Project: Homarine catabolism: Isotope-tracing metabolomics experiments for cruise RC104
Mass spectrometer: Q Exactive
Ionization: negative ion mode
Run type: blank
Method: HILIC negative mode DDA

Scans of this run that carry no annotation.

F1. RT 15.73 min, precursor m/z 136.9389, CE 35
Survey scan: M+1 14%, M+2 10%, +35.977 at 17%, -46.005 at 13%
(93.0333, 0.7), (136.9390, 100.0)

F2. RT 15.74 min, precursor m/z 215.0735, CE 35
(65.9570, 12.2), (66.9648, 21.7), (74.9924, 1.6), (92.0493, 2.6), (93.0526, 3.0), (138.0385, 2.4), (139.0420, 2.5), (142.9964, 4.2), (143.9997, 5.6), (144.0080, 5.0), (147.0998, 8.6), (148.9609, 19.5), (149.1154, 12.9), (158.0074, 1.5), (159.0108, 2.3), (171.0192, 0.9), (174.9402, 5.0), (188.9536, 2.1), (192.9511, 3.4), (215.0736, 100.0)

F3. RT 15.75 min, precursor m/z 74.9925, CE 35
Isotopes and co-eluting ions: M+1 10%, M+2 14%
(59.9661, 1.3), (72.9917, 0.6), (74.9925, 100.0)

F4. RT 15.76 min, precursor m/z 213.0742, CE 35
(63.9612, 8.8), (64.9690, 20.0), (65.9684, 1.6), (66.9648, 1.1), (92.0492, 2.5), (93.0526, 3.4), (136.0426, 2.4), (137.0464, 1.3), (141.0004, 2.9), (142.0040, 4.2), (146.0966, 1.0), (147.0998, 6.6), (148.1122, 1.7), (149.1154, 11.6), (156.0114, 1.6), (157.0152, 2.3), (213.0778, 100.0)

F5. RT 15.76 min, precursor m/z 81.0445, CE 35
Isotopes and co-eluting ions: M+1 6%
(64.0181, 6.1), (65.0133, 19.0), (81.0446, 100.0)

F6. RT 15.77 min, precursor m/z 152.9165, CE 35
(78.9577, 0.7), (152.9167, 100.0)

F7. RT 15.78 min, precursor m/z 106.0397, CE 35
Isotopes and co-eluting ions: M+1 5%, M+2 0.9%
(59.9951, 0.7), (64.0180, 10.2), (65.0133, 15.2), (79.0288, 1.0), (106.0398, 100.0)

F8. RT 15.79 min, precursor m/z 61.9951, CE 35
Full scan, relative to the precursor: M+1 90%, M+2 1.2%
(60.9919, 0.5), (61.9871, 100.0), (61.9951, 27.4)

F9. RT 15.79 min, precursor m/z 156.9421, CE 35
(74.9926, 4.1), (90.9701, 100.0), (93.0527, 17.5), (130.0400, 8.8), (156.9428, 4.0)

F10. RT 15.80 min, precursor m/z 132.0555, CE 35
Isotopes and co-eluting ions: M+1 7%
(50.0024, 4.4), (64.0180, 6.0), (65.0133, 13.4), (67.0289, 66.8), (81.0445, 18.3), (91.0289, 100.0), (93.0001, 4.5), (105.0446, 32.0), (132.0556, 97.3)

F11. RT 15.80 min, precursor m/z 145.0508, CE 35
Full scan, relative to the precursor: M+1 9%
(64.0180, 4.3), (65.0133, 4.8), (77.0132, 9.5), (100.9246, 7.8), (118.0399, 100.0), (145.0510, 37.5)

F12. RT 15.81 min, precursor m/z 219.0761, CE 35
(63.9579, 6.8), (74.9925, 12.2), (75.8769, 9.5), (80.9155, 9.7), (96.9589, 100.0), (98.9545, 60.6), (98.9631, 10.1), (136.9388, 27.7), (138.9362, 65.9), (152.9540, 8.4), (158.9134, 7.0), (164.9381, 13.8), (178.9286, 23.8)

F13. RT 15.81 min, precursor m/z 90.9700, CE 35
(50.0024, 5.4), (59.9661, 1.0), (62.9013, 0.7), (64.0179, 0.7), (70.9988, 0.7), (74.9895, 12.4), (90.9701, 100.0)

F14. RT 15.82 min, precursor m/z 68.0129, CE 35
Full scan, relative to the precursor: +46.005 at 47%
(50.0024, 33.9), (65.9973, 2.6), (68.0129, 100.0)

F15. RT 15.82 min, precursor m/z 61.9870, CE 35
(61.9871, 100.0), (61.9951, 25.5)

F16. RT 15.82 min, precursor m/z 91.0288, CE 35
(50.0024, 21.3), (59.9661, 2.5), (64.0180, 4.0), (65.0132, 2.6), (69.9469, 2.1), (69.9635, 2.0), (73.0196, 2.6), (74.9896, 35.3), (91.0289, 100.0)

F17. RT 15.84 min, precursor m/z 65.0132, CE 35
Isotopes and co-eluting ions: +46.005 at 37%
(64.0055, 2.3), (64.9690, 0.7), (65.0133, 100.0)

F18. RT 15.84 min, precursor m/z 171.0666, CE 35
(58.9034, 3.3), (65.0133, 40.9), (80.9640, 3.4), (81.0447, 8.7), (88.9691, 25.3), (89.0133, 22.2), (90.9847, 6.0), (96.9589, 6.9), (105.0446, 33.2), (106.0398, 9.8), (117.0446, 4.2), (127.0754, 10.5), (129.0399, 3.3), (129.0448, 11.1), (130.0400, 20.8), (138.9278, 3.1), (144.0191, 5.2), (144.0556, 40.5), (145.0508, 4.9), (152.9168, 5.2), (164.8852, 2.9), (171.0668, 100.0)

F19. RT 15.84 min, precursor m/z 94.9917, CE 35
(76.9688, 100.0), (94.9917, 29.6)

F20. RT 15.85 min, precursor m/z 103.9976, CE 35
(60.0078, 100.0), (64.0448, 13.7), (65.0631, 14.3), (75.9723, 17.1), (78.0766, 15.6)

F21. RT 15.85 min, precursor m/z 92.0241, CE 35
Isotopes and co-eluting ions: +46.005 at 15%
(50.0023, 5.4), (65.0133, 100.0), (92.0241, 64.0)

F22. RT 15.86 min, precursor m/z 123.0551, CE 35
(53.0339, 3.7), (56.9945, 8.4), (58.0286, 12.8), (58.9555, 4.3), (60.9920, 7.3), (64.0181, 11.2), (65.0133, 9.5), (66.0086, 5.2), (81.0446, 86.0), (82.0286, 31.4), (82.0399, 8.0), (90.0168, 3.7), (96.0444, 5.6), (103.8651, 5.3), (123.0553, 100.0)

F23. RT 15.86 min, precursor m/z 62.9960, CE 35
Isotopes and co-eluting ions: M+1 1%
(62.9961, 100.0)

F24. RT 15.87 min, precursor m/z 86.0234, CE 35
(50.8446, 8.0), (61.4541, 7.8), (62.1771, 7.8), (76.5660, 8.8), (81.9760, 8.2), (86.0235, 100.0)

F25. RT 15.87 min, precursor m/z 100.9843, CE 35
(56.9945, 72.5), (58.0286, 100.0), (60.0433, 28.8), (74.9924, 80.9), (76.9151, 22.4), (77.0517, 19.8), (80.0344, 22.2), (93.9125, 20.0)

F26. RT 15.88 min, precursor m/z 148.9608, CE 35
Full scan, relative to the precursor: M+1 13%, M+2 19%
(74.9926, 58.7), (106.0398, 4.0), (148.9609, 100.0)

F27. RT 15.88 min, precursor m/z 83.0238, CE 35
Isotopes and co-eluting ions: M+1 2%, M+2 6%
(65.0132, 1.3), (83.0238, 100.0)

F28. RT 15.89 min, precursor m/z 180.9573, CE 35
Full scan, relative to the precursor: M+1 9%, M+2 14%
(74.9925, 100.0), (140.9645, 46.8), (158.9753, 16.6)

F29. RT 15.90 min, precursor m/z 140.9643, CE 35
(63.9612, 8.3), (74.9925, 100.0)

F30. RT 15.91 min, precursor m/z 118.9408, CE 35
(95.9510, 30.9), (118.9409, 100.0)
